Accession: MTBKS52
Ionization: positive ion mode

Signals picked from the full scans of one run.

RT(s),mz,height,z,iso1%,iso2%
947,733.398,2.7e1,-,-,-
947,804.487,2.4e1,-,-,-
947,663.623,2.2e1,-,-,-
947,497.476,1.5e1,-,-,-
948,536.482,7.2e1,-,-,-
948,510.468,5.3e1,-,-,-
948,546.468,4.3e1,-,-,-
948,617.544,3.0e1,-,-,-
948,731.375,2.9e1,-,-,-
948,549.489,2.8e1,-,-,-
948,587.504,2.0e1,-,-,-
948,422.165,1.9e1,-,-,-
948,650.608,5.5e1,-,-,-
948,587.488,2.7e1,-,-,-
949,562.503,6.1e1,-,-,-
949,494.438,3.0e1,-,-,-
949,756.501,2.9e1,-,-,-
949,656.582,2.7e1,-,-,-
949,526.495,4.2e1,-,-,-
949,652.623,4.0e1,-,-,-
949,186.980,3.6e1,-,-,-
949,642.543,3.3e1,-,-,-
949,561.487,2.2e1,-,-,-
949,419.296,1.7e1,-,-,-
949,713.609,1.6e1,-,-,-
950,576.505,8.0e1,1,55,-
950,554.526,7.3e1,-,-,-
950,623.588,3.7e1,-,-,-
950,619.553,2.8e1,-,-,-
950,492.425,2.6e1,-,-,-
950,703.645,1.7e1,-,-,-
950,726.612,1.5e1,-,-,-
950,608.565,7.8e1,-,-,-
950,688.612,3.6e1,1,67,-
950,496.451,3.6e1,-,-,-
950,714.633,2.2e1,-,-,-
950,486.330,1.9e1,-,-,-
951,594.552,8.3e1,-,-,-
951,606.546,7.5e1,-,-,-
951,604.541,7.4e1,-,-,-
